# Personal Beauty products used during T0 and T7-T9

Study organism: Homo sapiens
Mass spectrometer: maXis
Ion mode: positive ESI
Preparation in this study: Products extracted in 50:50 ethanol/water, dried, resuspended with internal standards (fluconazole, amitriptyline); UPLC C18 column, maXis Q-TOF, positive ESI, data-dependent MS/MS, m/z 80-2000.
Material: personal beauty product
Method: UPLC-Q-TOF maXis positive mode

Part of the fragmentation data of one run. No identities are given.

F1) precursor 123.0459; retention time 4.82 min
Vs over 50%: 79.0547, 82.0193, 82.0316, 88.0236, 91.0262, 97.0285, 100.0283, 102.0292, 111.0378, 123.0449

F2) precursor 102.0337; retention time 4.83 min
Vs over 50%: 88.0220 | S 20 to 50%: 79.0167, 97.0281 | M 5 to 20%: 84.9643

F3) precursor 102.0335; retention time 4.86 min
Vs over 50%: 88.0211, 90.5262, 97.5246, 99.5326 | S 20 to 50%: 79.0159 | M 5 to 20%: 99.9007

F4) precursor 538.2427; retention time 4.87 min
Vs over 50%: 283.0946 | S 20 to 50%: 264.1578, 265.0051, 281.1268, 284.0978, 296.1315, 303.1101, 313.2024, 317.2402, 496.8943

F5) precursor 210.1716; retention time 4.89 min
Vs over 50%: 85.1074, 87.0440, 100.0975, 105.0686, 109.1007, 149.0573, 151.1125, 151.1398, 152.1264, 187.0293

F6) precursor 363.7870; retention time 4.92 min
Vs over 50%: 258.1878, 363.7841 | S 20 to 50%: 204.0837, 242.1451, 249.1861, 250.0818, 252.1871, 252.2210, 260.1512, 278.1611

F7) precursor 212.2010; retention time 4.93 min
Vs over 50%: 212.1994 | S 20 to 50%: 167.1402, 193.0971, 195.1209 | M 5 to 20%: 85.1000, 97.9905, 123.0464, 152.9415, 172.9508, 195.1774

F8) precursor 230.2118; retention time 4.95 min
Vs over 50%: 230.2120 | S 20 to 50%: 76.0752 | M 5 to 20%: 213.1825 | W up to 5%: 95.0848, 101.0945, 102.9761, 151.0381, 155.1422, 209.9934, 212.1987

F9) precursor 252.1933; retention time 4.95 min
Vs over 50%: 252.1934 | M 5 to 20%: 135.0787, 157.1022, 165.0826, 192.9479, 196.0559, 207.0795, 211.0173, 224.0908, 231.0272

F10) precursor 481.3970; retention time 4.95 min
Vs over 50%: 252.1927 | S 20 to 50%: 253.1934 | M 5 to 20%: 79.0317, 187.0047, 239.1317, 246.0676, 275.1468, 345.2052, 399.1430, 479.2085

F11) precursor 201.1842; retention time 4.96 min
Vs over 50%: 76.0783, 89.0624, 103.0793, 105.0706, 121.1002, 136.0392, 142.9751, 145.1225, 177.9552, 201.1822

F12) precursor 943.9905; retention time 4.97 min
Vs over 50%: 943.9953 | S 20 to 50%: 441.9524 | M 5 to 20%: 252.8275, 329.2380, 467.1950, 598.9305, 633.2164, 724.4456, 738.7650, 845.3214
